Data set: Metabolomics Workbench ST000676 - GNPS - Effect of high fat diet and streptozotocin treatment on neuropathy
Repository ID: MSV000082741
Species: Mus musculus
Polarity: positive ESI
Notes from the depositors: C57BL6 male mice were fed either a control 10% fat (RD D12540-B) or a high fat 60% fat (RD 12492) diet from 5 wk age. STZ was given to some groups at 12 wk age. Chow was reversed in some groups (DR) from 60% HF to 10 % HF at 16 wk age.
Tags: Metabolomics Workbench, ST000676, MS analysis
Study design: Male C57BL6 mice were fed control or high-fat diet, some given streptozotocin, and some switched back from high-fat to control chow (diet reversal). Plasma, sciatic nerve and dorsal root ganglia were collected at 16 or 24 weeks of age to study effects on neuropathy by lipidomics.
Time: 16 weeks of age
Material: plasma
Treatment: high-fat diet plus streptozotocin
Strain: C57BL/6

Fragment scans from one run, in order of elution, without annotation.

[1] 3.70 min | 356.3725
<59.0633, 100>, <88.1100, 4>, <161.0911, 4>, <179.1243, 4>, <249.1887, 9>, <253.1380, 7>, <256.9597, 5>, <321.1694, 8>, <338.2101, 4>, <338.3392, 25>, <339.1876, 11>, <339.2141, 6>, <339.2488, 19>, <339.2736, 8>, <339.3258, 6>, <339.3441, 6>

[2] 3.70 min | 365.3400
<67.0580, 5>, <81.0776, 4>, <87.0572, 5>, <88.0803, 8>, <88.1133, 100>, <109.1030, 43>, <128.9510, 7>, <149.0207, 5>, <198.9966, 4>, <211.1383, 4>, <223.1059, 4>, <263.0211, 9>, <279.0982, 17>, <279.1678, 17>, <307.2809, 8>, <320.2966, 39>, <320.3111, 8>, <324.2245, 10>, <347.3242, 11>

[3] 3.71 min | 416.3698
<55.0603, 1>, <57.0721, 3>, <71.0851, 2>, <83.0885, 3>, <88.1139, 7>, <95.0849, 1>, <95.0963, 1>, <102.1250, 1>, <119.0844, 7>, <119.1008, 2>, <120.0836, 3>, <129.0537, 5>, <138.0941, 2>, <156.1359, 4>, <174.1483, 16>, <175.0104, 4>, <175.0263, 2>, <184.0722, 3>, <191.1405, 7>, <219.1825, 3>, <239.2396, 8>, <247.1944, 4>, <247.2057, 16>, <247.2233, 2>, <255.1958, 2>, <283.2617, 12>, <287.1548, 2>, <301.1281, 2>, <304.1666, 2>, <335.2834, 6>, <339.2387, 2>, <353.3421, 4>, <381.3361, 20>, <398.2959, 9>, <399.3413, 35>, <416.3683, 100>

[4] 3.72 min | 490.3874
<83.0837, 3>, <100.1119, 44>, <149.0216, 2>, <173.1352, 2>, <307.1746, 2>, <318.1237, 4>, <391.2935, 1>, <473.2914, 3>, <490.3872, 100>

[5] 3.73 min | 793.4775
<149.0958, 3>, <163.1115, 5>, <184.0715, 2>, <195.1028, 2>, <217.1597, 4>, <219.1740, 57>, <260.1599, 2>, <278.1107, 4>, <304.0959, 7>, <306.1120, 5>, <322.1067, 12>, <400.1498, 2>, <468.2038, 4>, <484.2112, 3>, <524.2739, 21>, <534.1916, 3>, <540.2593, 3>, <540.2757, 5>, <564.3352, 2>, <630.3289, 3>, <646.3003, 6>, <652.4463, 2>, <675.1882, 4>, <686.3711, 3>, <733.3046, 7>, <742.4235, 2>, <759.4292, 3>, <759.4734, 16>, <775.4444, 4>, <776.4789, 2>, <793.4784, 100>

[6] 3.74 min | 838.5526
<184.0728, 9>, <655.4814, 1>, <778.4920, 1>, <779.4849, 1>, <780.5206, 1>, <820.5441, 13>, <838.5578, 100>

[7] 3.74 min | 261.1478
<88.1179, 41>, <98.9740, 100>, <99.9786, 43>, <140.0028, 51>, <141.0020, 52>, <158.1014, 24>, <158.9977, 48>, <159.0087, 18>, <159.9890, 6>, <160.0033, 43>, <160.0408, 6>, <201.0236, 34>, <220.1098, 14>, <226.1594, 36>, <226.1689, 36>, <244.1172, 23>, <244.1284, 23>

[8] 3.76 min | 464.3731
<74.0975, 33>, <181.0263, 12>, <423.3230, 10>, <447.2863, 100>, <464.3740, 54>

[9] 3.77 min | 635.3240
<163.1119, 2>, <215.1422, 1>, <219.1743, 4>, <223.0504, 1>, <241.1921, 1>, <243.1782, 1>, <271.2036, 2>, <279.1162, 2>, <305.0337, 1>, <335.1777, 1>, <361.0967, 4>, <467.1424, 9>, <523.2003, 16>, <579.2612, 23>, <618.1804, 1>, <635.3268, 100>

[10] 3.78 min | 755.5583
<126.0208, 3>, <337.2495, 7>, <355.2630, 6>, <462.2664, 28>, <480.2764, 100>, <498.2878, 53>, <738.5339, 39>, <755.5598, 47>

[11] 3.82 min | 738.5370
<126.0217, 6>, <337.2522, 9>, <348.3234, 5>, <355.2637, 8>, <462.2667, 29>, <480.2763, 100>, <498.2869, 51>, <738.5276, 52>

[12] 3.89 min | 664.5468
<128.9519, 3>, <167.1057, 3>, <179.1102, 5>, <255.2060, 5>, <271.2029, 8>, <283.2398, 6>, <301.2481, 3>, <311.2336, 6>, <325.2555, 8>, <329.2274, 3>, <329.2501, 6>, <335.2360, 11>, <341.2417, 4>, <353.2461, 40>, <371.2584, 44>, <389.2665, 91>, <407.2777, 100>, <629.4694, 4>, <629.5089, 14>, <629.5313, 7>, <647.5180, 6>, <647.5453, 4>

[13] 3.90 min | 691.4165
<301.1409, 31>, <413.2664, 100>, <691.4178, 36>

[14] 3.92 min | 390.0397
<101.0586, 7>, <111.0432, 7>, <112.0474, 8>, <129.0561, 23>, <130.0587, 17>, <131.0630, 8>, <147.0646, 7>, <148.0651, 8>, <149.0234, 26>, <150.0277, 8>, <161.1337, 5>, <223.0636, 6>, <260.1848, 6>, <261.1982, 18>, <263.2332, 5>, <280.1660, 14>, <297.0852, 5>, <311.2926, 5>, <330.2434, 5>, <345.9707, 9>, <345.9946, 6>, <348.9834, 11>, <349.0069, 7>, <349.0448, 9>, <349.0626, 27>, <355.0769, 12>, <355.2091, 4>, <355.2388, 15>, <355.2571, 4>, <355.2834, 27>, <355.3074, 15>, <372.3179, 7>, <373.0969, 6>, <373.2289, 5>, <373.2650, 6>, <373.3205, 100>

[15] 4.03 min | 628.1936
<171.0782, 5>, <207.0327, 5>, <223.0629, 25>, <241.0703, 3>, <266.9968, 19>, <281.0487, 15>, <297.0825, 7>, <341.0129, 18>, <350.3363, 3>, <355.0694, 82>, <371.1007, 100>, <429.0886, 14>, <445.1209, 34>, <517.2473, 6>, <569.3463, 3>, <593.1598, 10>, <611.1680, 6>, <611.2922, 25>, <611.4164, 4>, <628.1890, 95>

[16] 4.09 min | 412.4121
<88.1129, 100>, <181.1183, 5>, <377.3461, 4>, <377.3808, 4>, <395.3073, 3>, <395.3389, 6>, <395.3912, 31>, <412.4108, 47>

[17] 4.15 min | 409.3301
<113.1319, 3>, <149.0225, 83>, <150.0257, 41>, <167.0321, 13>, <168.0366, 6>, <262.1517, 3>, <279.1564, 6>, <280.1611, 8>, <392.2849, 100>, <409.3273, 28>

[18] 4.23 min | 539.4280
<59.0624, 12>, <105.0282, 9>, <119.0847, 3>, <128.9579, 2>, <133.0646, 2>, <149.0218, 5>, <153.0937, 2>, <181.0830, 2>, <184.0749, 2>, <198.1256, 9>, <200.1120, 3>, <214.1203, 3>, <221.1511, 5>, <261.1107, 21>, <282.0577, 3>, <301.1356, 5>, <363.1779, 2>, <371.2491, 5>, <372.2475, 8>, <372.2729, 4>, <398.3651, 4>, <413.2639, 8>, <453.2560, 18>, <479.2545, 4>, <480.3471, 2>, <480.3733, 5>, <481.2709, 2>, <495.1167, 2>, <495.2658, 2>, <495.2963, 13>, <495.3158, 15>, <506.1187, 3>, <521.3894, 3>, <521.4391, 2>, <522.5371, 2>, <539.4292, 100>

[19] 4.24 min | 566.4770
<88.1125, 24>, <243.2085, 1>, <311.2918, 1>, <369.3503, 36>, <419.3428, 1>, <479.3716, 3>, <531.4708, 2>, <549.3482, 2>, <549.4618, 1>, <549.5114, 1>, <566.4763, 100>

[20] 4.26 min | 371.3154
<57.0725, 2>, <59.0622, 13>, <71.0881, 4>, <83.0499, 3>, <101.0610, 13>, <111.0439, 19>, <129.0543, 68>, <147.0664, 20>, <164.9559, 5>, <166.9529, 8>, <241.1795, 17>, <244.9382, 3>, <259.1911, 24>, <266.9791, 6>, <268.2565, 4>, <268.9780, 25>, <310.3266, 2>, <353.2729, 8>, <354.3372, 3>, <371.3125, 100>

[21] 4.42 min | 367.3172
<88.1130, 100>, <89.1163, 35>, <322.3089, 5>, <367.3175, 91>

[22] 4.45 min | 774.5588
<184.0725, 13>, <756.5504, 52>, <774.5557, 100>

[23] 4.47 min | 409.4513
<71.0864, 1>, <149.0228, 26>, <150.0258, 16>, <167.0326, 4>, <168.0364, 2>, <213.2297, 1>, <241.2599, 1>, <262.1493, 1>, <279.1587, 1>, <280.1628, 2>, <392.2868, 27>, <409.4509, 100>

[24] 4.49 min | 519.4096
<59.0624, 11>, <87.0541, 1>, <128.1183, 1>, <128.9516, 1>, <129.0523, 2>, <129.1024, 10>, <129.1353, 1>, <129.1429, 1>, <177.0508, 3>, <199.1098, 1>, <223.1014, 1>, <301.1425, 1>, <347.2890, 6>, <360.3123, 1>, <361.3398, 1>, <369.0069, 1>, <385.3111, 3>, <413.2657, 19>, <413.8366, 1>, <425.3429, 1>, <437.2068, 1>, <443.3436, 3>, <443.3655, 2>, <459.2069, 1>, <459.2947, 2>, <459.3390, 2>, <459.3595, 1>, <460.2511, 1>, <461.2812, 1>, <461.3792, 3>, <484.2722, 2>, <501.3513, 24>, <501.3992, 2>, <519.4125, 100>

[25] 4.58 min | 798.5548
<149.0230, 13>, <167.0346, 5>, <184.0727, 10>, <261.1487, 3>, <279.1595, 9>, <391.2840, 100>, <780.5505, 35>, <798.5636, 87>

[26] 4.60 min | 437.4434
<59.0615, 4>, <83.0842, 3>, <88.1135, 34>, <100.1120, 65>, <149.0249, 26>, <150.0279, 12>, <150.0372, 3>, <153.0482, 3>, <154.0617, 9>, <167.0371, 10>, <184.0807, 3>, <217.0513, 9>, <217.0676, 7>, <261.0424, 40>, <279.1618, 4>, <283.1775, 6>, <311.2086, 6>, <338.3294, 3>, <350.3526, 7>, <350.3715, 3>, <375.2761, 8>, <376.2788, 8>, <377.1286, 89>, <377.2934, 100>, <392.2829, 20>, <392.3013, 9>, <396.2825, 16>, <420.1662, 54>, <420.3109, 16>, <420.3322, 19>, <437.4465, 98>

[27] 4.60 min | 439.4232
<60.0466, 9>, <97.1036, 4>, <101.1091, 6>, <102.0928, 68>, <102.1287, 100>, <321.3110, 6>, <338.3361, 44>, <379.1302, 8>, <398.2868, 20>, <398.3081, 4>

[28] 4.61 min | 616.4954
<149.0226, 43>, <205.0850, 34>, <279.0889, 4>, <279.1582, 100>, <498.1492, 13>, <557.1624, 85>, <614.2132, 4>, <616.4906, 9>

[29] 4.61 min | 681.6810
<344.3478, 100>, <377.0915, 4>, <621.3096, 99>, <622.3090, 11>, <664.4633, 4>, <681.6797, 45>

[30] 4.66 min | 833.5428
<219.1740, 5>, <417.1585, 77>, <592.2642, 10>, <648.3253, 7>, <704.3876, 7>, <798.4985, 3>, <833.5369, 100>

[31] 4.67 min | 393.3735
<71.0867, 4>, <109.1005, 9>, <149.0223, 100>, <150.0257, 91>, <151.0282, 49>, <167.0334, 10>, <168.0350, 10>, <169.0378, 9>, <263.1533, 3>, <280.1594, 7>, <281.1632, 8>

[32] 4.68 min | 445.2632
<121.0989, 3>, <164.9821, 15>, <165.0882, 5>, <167.0668, 29>, <174.1542, 7>, <179.0042, 10>, <179.0740, 6>, <179.0986, 6>, <191.1062, 3>, <192.9773, 4>, <213.1692, 4>, <217.1206, 4>, <247.0617, 15>, <261.0788, 4>, <287.2370, 3>, <301.1428, 10>, <311.2961, 3>, <312.2725, 4>, <312.2937, 7>, <329.1375, 6>, <399.3611, 4>, <417.3714, 5>, <427.2490, 100>, <427.3462, 10>, <427.3645, 35>, <428.3807, 18>

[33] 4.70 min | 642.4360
<119.0849, 21>, <239.2339, 5>, <385.2958, 15>, <487.3378, 10>, <505.3506, 21>, <512.1937, 6>, <513.1947, 8>, <568.2606, 4>, <569.2532, 8>, <624.3279, 3>, <625.3206, 56>, <625.4051, 100>, <642.4324, 75>

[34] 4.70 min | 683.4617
<510.1844, 6>, <511.1889, 8>, <566.2548, 4>, <567.2557, 10>, <621.3079, 4>, <622.3126, 18>, <623.3152, 100>, <643.2932, 6>, <683.4620, 32>

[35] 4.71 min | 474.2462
<147.0208, 9>, <165.0309, 4>, <361.0977, 3>, <362.1012, 7>, <417.1559, 25>, <418.1627, 100>

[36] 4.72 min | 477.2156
<213.1645, 3>, <215.1418, 8>, <223.0517, 12>, <271.2058, 14>, <279.1147, 23>, <305.0330, 12>, <335.1776, 46>, <361.0954, 35>, <417.1584, 100>, <477.2192, 7>

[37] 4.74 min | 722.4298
<102.1283, 23>, <509.1831, 8>, <565.2429, 8>, <621.3087, 100>, <722.4213, 63>

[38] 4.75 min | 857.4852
<184.0697, 10>, <219.1758, 5>, <237.1145, 4>, <237.1438, 3>, <237.2298, 3>, <275.0839, 6>, <318.0938, 3>, <361.0919, 6>, <579.2657, 3>, <621.3133, 5>, <622.3087, 6>, <643.2546, 4>, <643.2709, 3>, <643.2808, 4>, <643.3003, 11>, <643.3347, 3>, <644.3092, 5>, <659.2658, 4>, <797.2330, 5>, <797.3724, 3>, <797.4348, 86>, <797.5319, 3>, <797.5448, 4>, <839.5612, 8>, <840.5596, 4>, <840.5912, 3>, <854.8071, 5>, <857.4821, 100>

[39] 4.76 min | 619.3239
<560.1750, 100>

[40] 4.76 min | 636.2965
<219.1737, 36>, <509.1651, 16>, <619.2678, 17>, <619.3169, 7>, <619.4619, 14>, <619.4921, 21>, <621.2988, 100>, <621.3452, 3>, <636.2994, 14>
